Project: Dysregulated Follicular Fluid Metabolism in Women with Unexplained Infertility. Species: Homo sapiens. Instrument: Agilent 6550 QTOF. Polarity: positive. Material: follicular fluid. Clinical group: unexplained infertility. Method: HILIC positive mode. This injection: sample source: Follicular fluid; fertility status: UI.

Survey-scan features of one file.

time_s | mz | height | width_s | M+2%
875 | 242.0641 | 1.7e3 | 16 | -
875 | 231.0949 | 1.6e3 | 41 | -
875 | 361.1534 | 1.3e3 | 135 | -
875 | 567.3095 | 1.0e3 | 64 | -
880 | 494.2602 | 9.2e3 | 379 | -
880 | 175.0702 | 7.1e3 | 25 | -
880 | 340.1873 | 6.0e3 | 384 | -
880 | 291.0685 | 3.4e3 | 56 | -
880 | 462.2678 | 1.9e3 | 317 | -
880 | 248.0937 | 1.8e3 | 20 | -
880 | 563.2820 | 1.8e3 | 230 | -
880 | 342.0617 | 1.8e3 | 22 | -
880 | 504.2446 | 1.8e3 | 319 | -
880 | 549.3013 | 1.6e3 | 116 | -
880 | 312.1619 | 1.4e3 | 266 | -
880 | 269.1547 | 1.4e3 | 116 | -
880 | 407.1552 | 1.3e3 | 83 | -
884 | 468.2451 | 9.1e3 | 362 | 14
884 | 452.2494 | 7.6e3 | 268 | -
884 | 440.2465 | 7.3e3 | 41 | -
884 | 451.2199 | 7.0e3 | 277 | -
884 | 480.2448 | 6.9e3 | 337 | -
884 | 466.2647 | 5.7e3 | 370 | -
884 | 383.2289 | 5.0e3 | 50 | -
884 | 454.2644 | 5.0e3 | 77 | -
884 | 539.2824 | 5.0e3 | 256 | -
884 | 511.2850 | 3.6e3 | 47 | -
884 | 464.2495 | 3.6e3 | 384 | -
884 | 450.2352 | 3.6e3 | 379 | -
884 | 551.2817 | 3.5e3 | 231 | -
884 | 448.2553 | 3.4e3 | 370 | -
884 | 314.0814 | 3.3e3 | 22 | -
884 | 363.2031 | 3.2e3 | 375 | -
884 | 188.0914 | 3.1e3 | 37 | -
884 | 525.3012 | 3.1e3 | 41 | -
884 | 381.2124 | 3.0e3 | 376 | -
884 | 535.2866 | 2.5e3 | 297 | -
884 | 403.9394 | 2.5e3 | 30 | -
884 | 453.2444 | 2.4e3 | 359 | -
884 | 396.2227 | 2.2e3 | 231 | -
884 | 478.2634 | 2.2e3 | 376 | -
884 | 582.3223 | 2.1e3 | 62 | -
884 | 381.9576 | 2.0e3 | 20 | -
884 | 493.2760 | 2.0e3 | 276 | -
884 | 507.2908 | 2.0e3 | 42 | -
884 | 357.1659 | 2.0e3 | 327 | -
884 | 338.0812 | 1.9e3 | 17 | -
884 | 519.2917 | 1.9e3 | 371 | -
884 | 506.2622 | 1.8e3 | 380 | -
884 | 567.2781 | 1.8e3 | 222 | -
884 | 566.3260 | 1.8e3 | 47 | -
884 | 152.0442 | 1.7e3 | 25 | -
884 | 624.3336 | 1.7e3 | 213 | -
884 | 311.9759 | 1.7e3 | 22 | -
884 | 497.2553 | 1.7e3 | 308 | -
884 | 596.3374 | 1.7e3 | 121 | -
884 | 363.1727 | 1.6e3 | 343 | -
884 | 509.2738 | 1.6e3 | 313 | -
884 | 438.2690 | 1.5e3 | 121 | -
884 | 505.2755 | 1.5e3 | 308 | -
884 | 622.3184 | 1.4e3 | 47 | -
884 | 312.1970 | 1.4e3 | 82 | -
884 | 606.3237 | 1.3e3 | 55 | -
884 | 578.3268 | 1.2e3 | 30 | -
884 | 665.3601 | 1.2e3 | 20 | -
889 | 338.1706 | 9.5e3 | 346 | -
889 | 379.1978 | 6.6e3 | 376 | -
889 | 411.2232 | 6.5e3 | 384 | -
889 | 496.2423 | 5.0e3 | 322 | -
889 | 523.2864 | 4.9e3 | 255 | -
889 | 437.2385 | 4.6e3 | 395 | -
889 | 482.2597 | 4.3e3 | 379 | -
889 | 565.2968 | 4.2e3 | 334 | -
889 | 537.3013 | 4.0e3 | 200 | -
889 | 305.9632 | 3.5e3 | 30 | -
889 | 553.2967 | 3.1e3 | 355 | -
889 | 425.9210 | 2.6e3 | 30 | -
889 | 594.3241 | 2.5e3 | 73 | -
889 | 192.0226 | 2.4e3 | 22 | -
889 | 608.3387 | 2.3e3 | 86 | -
889 | 522.2599 | 2.3e3 | 174 | -
889 | 458.1761 | 2.2e3 | 17 | -
889 | 509.3056 | 2.2e3 | 174 | -
889 | 306.1150 | 2.1e3 | 45 | -
889 | 495.2889 | 2.0e3 | 53 | -
889 | 410.2392 | 1.8e3 | 91 | -
889 | 441.2422 | 1.8e3 | 164 | -
889 | 459.1823 | 1.8e3 | 361 | -
889 | 283.9820 | 1.7e3 | 17 | -
889 | 580.3421 | 1.7e3 | 41 | -
889 | 289.9865 | 1.6e3 | 17 | -
889 | 466.2321 | 1.6e3 | 107 | -
889 | 387.1397 | 1.5e3 | 17 | -
889 | 376.2235 | 1.4e3 | 22 | -
889 | 523.8958 | 1.4e3 | 17 | -
889 | 378.1658 | 1.3e3 | 121 | -
889 | 581.2943 | 1.3e3 | 117 | -
889 | 446.2418 | 1.3e3 | 112 | -
889 | 293.1852 | 1.2e3 | 21 | -
889 | 447.9025 | 1.2e3 | 20 | -
889 | 301.1186 | 1.1e3 | 65 | -
889 | 287.1032 | 1.1e3 | 117 | -
892 | 492.2449 | 3.9e3 | 397 | -
892 | 478.2297 | 3.0e3 | 384 | -
892 | 465.2393 | 2.3e3 | 379 | -
892 | 307.1291 | 2.2e3 | 638 | -
892 | 324.1265 | 2.1e3 | 28 | -
892 | 492.2786 | 1.6e3 | 61 | -
892 | 333.9621 | 1.5e3 | 17 | -
892 | 551.3144 | 1.4e3 | 297 | -
892 | 101.1060 | 1.3e3 | 25 | -
892 | 389.1453 | 1.1e3 | 26 | -
897 | 419.1918 | 4.8e3 | 397 | -
897 | 110.0347 | 2.4e3 | 285 | -
897 | 325.1420 | 2.1e3 | 297 | -
897 | 367.2008 | 2.0e3 | 372 | -
897 | 339.1937 | 1.9e3 | 21 | -
897 | 474.2333 | 1.6e3 | 334 | -
897 | 234.0774 | 1.4e3 | 74 | -
897 | 579.3137 | 1.4e3 | 239 | -
897 | 273.0880 | 1.4e3 | 50 | -
897 | 136.0723 | 1.3e3 | 103 | -
897 | 107.0487 | 1.2e3 | 43 | -
897 | 145.0962 | 1.1e3 | 68 | -
897 | 168.0723 | 1.1e3 | 39 | -
901 | 286.1295 | 5.3e3 | 380 | -
901 | 508.2760 | 3.0e3 | 376 | -
901 | 438.2380 | 2.1e3 | 376 | -
901 | 240.0890 | 1.9e3 | 156 | -
901 | 420.1596 | 1.6e3 | 25 | -
905 | 318.1418 | 3.0e3 | 28 | -
905 | 175.0372 | 1.3e3 | 230 | -
908 | 439.2184 | 8.3e3 | 384 | -
908 | 256.1201 | 3.2e3 | 400 | -
908 | 547.2865 | 2.3e3 | 384 | -
908 | 188.0533 | 2.1e3 | 25 | -
908 | 380.8548 | 1.2e3 | 104 | -
908 | 402.1610 | 1.2e3 | 46 | -
908 | 290.2667 | 1.1e3 | 48 | -
908 | 260.1091 | 9.5e2 | 20 | -
914 | 112.0465 | 6.1e3 | 333 | -
914 | 222.1107 | 5.5e3 | 37 | -
914 | 422.2097 | 2.9e3 | 401 | -
914 | 306.0462 | 2.1e3 | 26 | -
914 | 417.2123 | 1.6e3 | 322 | -
914 | 714.7294 | 1.2e3 | 87 | -
914 | 120.0479 | 1.2e3 | 61 | -
917 | 129.1009 | 6.7e3 | 403 | -
917 | 142.1210 | 2.8e3 | 358 | -
917 | 333.1775 | 1.9e3 | 47 | -
917 | 449.2445 | 1.7e3 | 116 | -
917 | 341.1368 | 1.4e3 | 83 | -
917 | 329.1713 | 1.2e3 | 74 | -
917 | 198.0797 | 1.2e3 | 57 | -
917 | 164.0804 | 1.0e3 | 17 | -
922 | 226.0797 | 5.7e3 | 35 | -
922 | 323.1075 | 3.7e3 | 35 | -
922 | 182.0899 | 3.3e3 | 35 | -
922 | 100.0743 | 2.6e3 | 34 | -
922 | 339.1868 | 2.4e3 | 95 | -
922 | 180.0744 | 2.1e3 | 38 | -
922 | 522.2590 | 1.7e3 | 87 | -
922 | 327.1278 | 1.5e3 | 18 | -
922 | 447.2239 | 1.4e3 | 317 | -
922 | 435.0185 | 1.4e3 | 93 | -
922 | 389.1821 | 1.1e3 | 87 | -
922 | 225.1315 | 1.1e3 | 79 | -
926 | 335.1732 | 2.3e3 | 56 | -
926 | 146.9784 | 1.5e3 | 96 | -
926 | 141.1007 | 1.4e3 | 283 | -
926 | 572.7925 | 1.4e3 | 74 | -
926 | 460.1057 | 1.1e3 | 23 | -
931 | 256.0911 | 1.7e3 | 18 | -
931 | 452.8390 | 1.6e3 | 87 | -
931 | 335.1043 | 1.6e3 | 121 | -
931 | 114.0537 | 1.5e3 | 74 | -
931 | 287.1319 | 1.2e3 | 47 | -
931 | 348.1234 | 1.0e3 | 26 | -
935 | 318.1432 | 2.9e3 | 132 | -
935 | 278.0864 | 2.7e3 | 50 | -
935 | 458.8439 | 2.5e3 | 414 | -
935 | 438.2039 | 1.7e3 | 66 | -
935 | 452.2205 | 1.6e3 | 41 | -
935 | 316.9045 | 1.2e3 | 65 | -
935 | 374.1714 | 9.7e2 | 27 | -
935 | 376.2259 | 9.7e2 | 53 | -
935 | 127.0223 | 9.5e2 | 48 | -
940 | 292.9472 | 2.2e3 | 90 | -
940 | 300.1080 | 2.1e3 | 27 | -
940 | 328.1708 | 1.5e3 | 148 | -
940 | 434.2096 | 1.4e3 | 305 | -
940 | 157.1375 | 1.3e3 | 79 | -
940 | 265.1540 | 1.3e3 | 154 | -
940 | 179.0521 | 1.2e3 | 57 | -
940 | 524.7976 | 1.1e3 | 79 | -
943 | 324.1581 | 3.6e3 | 313 | -
943 | 237.0308 | 1.6e3 | 180 | -
943 | 291.0854 | 1.5e3 | 79 | -
943 | 471.1943 | 1.4e3 | 53 | -
943 | 315.0288 | 1.2e3 | 104 | -
943 | 104.0692 | 1.2e3 | 67 | -
943 | 233.0821 | 1.1e3 | 71 | -
943 | 278.1194 | 9.3e2 | 35 | -
949 | 462.2338 | 4.1e3 | 392 | -
949 | 219.0884 | 2.0e3 | 59 | -
949 | 314.0369 | 1.5e3 | 96 | -
949 | 173.1274 | 1.4e3 | 313 | -
949 | 210.1329 | 1.3e3 | 69 | -
949 | 234.0927 | 1.3e3 | 32 | -
949 | 638.7425 | 1.0e3 | 35 | -
952 | 367.1389 | 2.1e3 | 375 | -
952 | 103.1298 | 2.0e3 | 517 | -
952 | 136.0113 | 1.8e3 | 113 | -
952 | 267.1106 | 1.5e3 | 30 | -
952 | 594.7752 | 1.3e3 | 90 | -
952 | 137.0673 | 1.3e3 | 87 | -
952 | 327.0508 | 1.3e3 | 84 | -
952 | 136.0726 | 1.2e3 | 45 | -
952 | 155.0796 | 1.2e3 | 91 | -
952 | 293.1847 | 1.1e3 | 67 | -
958 | 311.1222 | 3.7e3 | 32 | -
958 | 256.8874 | 2.2e3 | 99 | -
958 | 230.1000 | 1.8e3 | 30 | -
958 | 192.0732 | 1.6e3 | 71 | -
958 | 261.0877 | 1.2e3 | 45 | -
958 | 348.1235 | 1.0e3 | 32 | -
961 | 298.1765 | 2.2e3 | 59 | -
961 | 290.0700 | 2.0e3 | 177 | -
961 | 253.0131 | 1.4e3 | 90 | -
961 | 107.0488 | 1.4e3 | 36 | -
961 | 276.9695 | 1.3e3 | 62 | -
961 | 160.1313 | 1.2e3 | 96 | -
961 | 378.2014 | 1.1e3 | 59 | -
966 | 366.2010 | 5.1e3 | 392 | -
966 | 291.1327 | 4.4e3 | 359 | -
966 | 310.1452 | 2.2e3 | 45 | -
966 | 310.1802 | 1.8e3 | 39 | -
966 | 260.0936 | 1.4e3 | 41 | -
966 | 349.0001 | 1.3e3 | 79 | -
966 | 122.0794 | 1.3e3 | 62 | -
966 | 138.0257 | 1.1e3 | 36 | -
966 | 566.3256 | 8.7e2 | 36 | -
970 | 313.0355 | 6.9e3 | 350 | -
970 | 395.1955 | 2.4e3 | 384 | -
970 | 613.1541 | 2.2e3 | 271 | -
970 | 152.0506 | 1.9e3 | 79 | -
970 | 290.1191 | 1.7e3 | 118 | -
970 | 370.1861 | 1.6e3 | 44 | -
970 | 234.0775 | 1.5e3 | 54 | -
970 | 199.1519 | 1.2e3 | 53 | -
970 | 244.1122 | 1.1e3 | 44 | -
970 | 742.7287 | 8.7e2 | 18 | -
976 | 134.0430 | 3.9e3 | 36 | -
976 | 344.1642 | 3.3e3 | 384 | -
976 | 245.1253 | 2.4e3 | 53 | -
976 | 340.1521 | 2.0e3 | 326 | -
976 | 178.0242 | 2.0e3 | 171 | -
976 | 427.2158 | 1.6e3 | 283 | -
976 | 337.2113 | 1.5e3 | 333 | -
976 | 449.2441 | 1.5e3 | 71 | -
976 | 720.7409 | 1.3e3 | 90 | -
976 | 156.1109 | 1.2e3 | 57 | -
976 | 405.1759 | 1.1e3 | 45 | -
979 | 412.2244 | 2.0e3 | 380 | -
979 | 147.0478 | 2.0e3 | 104 | -
979 | 127.0716 | 1.8e3 | 165 | -
979 | 370.9825 | 1.4e3 | 90 | -
979 | 674.8890 | 9.7e2 | 32 | -
979 | 570.9033 | 9.5e2 | 27 | -
985 | 194.1154 | 8.6e3 | 374 | -
985 | 138.1260 | 3.7e3 | 367 | -
985 | 100.0789 | 2.9e3 | 66 | -
985 | 178.1207 | 2.6e3 | 67 | -
985 | 410.2131 | 2.4e3 | 124 | -
985 | 171.1110 | 2.4e3 | 353 | -
985 | 233.1115 | 1.6e3 | 18 | -
985 | 402.8366 | 1.3e3 | 57 | -
988 | 608.2667 | 9.0e3 | 31 | -
988 | 607.2600 | 6.3e3 | 28 | -
988 | 301.1377 | 2.8e3 | 154 | -
988 | 277.0911 | 2.6e3 | 133 | -
993 | 427.0916 | 9.0e3 | 34 | -
993 | 302.3025 | 6.2e3 | 34 | -
993 | 330.3336 | 4.3e3 | 32 | -
993 | 436.1876 | 4.2e3 | 19 | -
993 | 407.2267 | 3.7e3 | 375 | -
993 | 622.7763 | 3.0e3 | 76 | -
993 | 144.9803 | 2.9e3 | 121 | -
993 | 349.2112 | 2.7e3 | 380 | -
993 | 258.2766 | 2.0e3 | 20 | -
993 | 290.2663 | 1.7e3 | 71 | -
993 | 210.1323 | 1.5e3 | 49 | -
997 | 449.0731 | 8.5e3 | 32 | -
997 | 369.3807 | 6.3e3 | 29 | -
997 | 579.4197 | 5.5e3 | 20 | -
997 | 497.3745 | 5.1e3 | 10 | -
997 | 179.0829 | 4.7e3 | 32 | -
997 | 594.9386 | 3.9e3 | 15 | -
997 | 332.3284 | 3.8e3 | 45 | -
997 | 372.3435 | 3.2e3 | 20 | -
997 | 178.0747 | 2.7e3 | 29 | -
1000 | 447.3999 | 8.0e3 | 15 | -
1000 | 365.2173 | 2.8e3 | 259 | -
1000 | 456.9626 | 2.0e3 | 202 | -
1000 | 451.2521 | 1.9e3 | 89 | -
1004 | 269.1990 | 9.6e3 | 16 | -
1004 | 275.1616 | 9.0e3 | 16 | -
1004 | 311.1605 | 6.1e3 | 414 | -
1004 | 471.0550 | 5.3e3 | 32 | -
1004 | 340.3904 | 4.2e3 | 33 | -
1004 | 502.8172 | 4.0e3 | 149 | -
1004 | 576.9213 | 2.6e3 | 55 | -
1004 | 337.0060 | 2.3e3 | 51 | -
1004 | 377.2199 | 2.2e3 | 367 | -
1004 | 696.8792 | 2.0e3 | 31 | -
1004 | 480.2778 | 1.9e3 | 107 | -
1004 | 477.2522 | 1.7e3 | 370 | -
1008 | 531.4031 | 9.6e3 | 13 | -
1008 | 355.2812 | 8.1e3 | 13 | -
1008 | 393.2127 | 6.1e3 | 380 | -
1008 | 662.4945 | 3.4e3 | 17 | -
1008 | 493.0360 | 2.8e3 | 37 | -
1008 | 244.8940 | 2.6e3 | 81 | -
1008 | 136.0603 | 2.5e3 | 92 | -
1008 | 351.2024 | 2.3e3 | 21 | -
1008 | 580.3413 | 1.4e3 | 17 | -
1013 | 369.2129 | 8.7e3 | 49 | -
1013 | 262.9044 | 8.4e3 | 153 | -
1013 | 324.1904 | 6.6e3 | 50 | -
1013 | 404.1430 | 4.5e3 | 384 | -
1013 | 388.1455 | 3.9e3 | 393 | -
1013 | 298.1758 | 3.8e3 | 37 | -
1013 | 324.1560 | 3.1e3 | 21 | -
1013 | 474.9738 | 3.0e3 | 53 | -
1013 | 422.2381 | 2.6e3 | 81 | -
1013 | 758.5633 | 2.5e3 | 17 | -
1013 | 436.2536 | 2.3e3 | 267 | -
1013 | 524.8009 | 2.2e3 | 29 | -
1013 | 370.2085 | 2.2e3 | 21 | -
1013 | 394.2063 | 2.0e3 | 37 | -
1013 | 495.2885 | 2.0e3 | 93 | -
1013 | 344.2106 | 1.9e3 | 37 | -
1013 | 509.4991 | 1.8e3 | 22 | -
1013 | 418.1611 | 1.7e3 | 237 | -
1013 | 470.2531 | 1.7e3 | 22 | -
1013 | 412.2526 | 1.5e3 | 17 | -
1017 | 778.5465 | 9.0e3 | 17 | -
1017 | 685.4297 | 8.8e3 | 17 | -
1017 | 652.6296 | 8.2e3 | 25 | -
1017 | 395.2286 | 7.8e3 | 379 | -
1017 | 415.1405 | 7.3e3 | 67 | -
1017 | 515.4080 | 6.0e3 | 17 | -
1017 | 347.1227 | 5.3e3 | 341 | -
1017 | 404.8437 | 4.9e3 | 40 | -
1017 | 334.1081 | 4.2e3 | 384 | -
1017 | 595.3646 | 3.4e3 | 59 | -
1017 | 375.2585 | 3.2e3 | 44 | -
1017 | 406.2160 | 3.0e3 | 392 | -
1017 | 311.1952 | 2.6e3 | 388 | -
1017 | 434.2396 | 2.3e3 | 375 | -
1017 | 402.1637 | 2.0e3 | 42 | -
1017 | 143.1526 | 1.8e3 | 39 | -
1017 | 291.0857 | 1.5e3 | 28 | -
1017 | 551.3171 | 1.5e3 | 21 | -
1021 | 355.0159 | 5.4e3 | 71 | -
1021 | 284.8862 | 4.7e3 | 44 | -
1021 | 568.5626 | 4.7e3 | 33 | -
1021 | 372.2395 | 4.5e3 | 46 | -
1021 | 251.0737 | 4.5e3 | 388 | -
1021 | 358.2246 | 4.4e3 | 44 | -
1021 | 786.5945 | 3.8e3 | 24 | -
1021 | 774.5959 | 2.1e3 | 33 | -
1021 | 281.2924 | 2.1e3 | 28 | -
1021 | 546.4830 | 2.0e3 | 37 | -
1021 | 127.0714 | 1.6e3 | 33 | -
1021 | 426.8255 | 1.5e3 | 30 | -
1021 | 575.4848 | 1.4e3 | 17 | -
1024 | 680.6606 | 7.7e3 | 20 | -
1024 | 321.1621 | 4.3e3 | 412 | -
1024 | 419.2278 | 2.8e3 | 485 | -
1024 | 100.0809 | 2.0e3 | 40 | -
1024 | 364.8261 | 1.8e3 | 24 | -
1024 | 331.1282 | 1.7e3 | 37 | -
1024 | 800.6087 | 1.7e3 | 21 | -
1030 | 405.2129 | 9.2e3 | 400 | -
1030 | 615.5745 | 7.7e3 | 26 | -
1030 | 814.6257 | 5.6e3 | 33 | -
1030 | 596.5934 | 5.0e3 | 33 | -
1030 | 787.6639 | 4.9e3 | 50 | -
1030 | 288.8575 | 3.9e3 | 39 | -
1030 | 633.5011 | 2.9e3 | 17 | -
1030 | 342.8438 | 2.4e3 | 28 | -
1030 | 307.1660 | 2.2e3 | 516 | -
1030 | 490.2654 | 2.1e3 | 384 | -
1030 | 377.1332 | 2.1e3 | 133 | -
1030 | 339.1571 | 1.7e3 | 42 | -
1030 | 335.1053 | 1.5e3 | 39 | -
1033 | 293.1496 | 3.0e3 | 516 | -
1033 | 661.5317 | 3.0e3 | 17 | -
1033 | 180.9017 | 2.7e3 | 55 | -
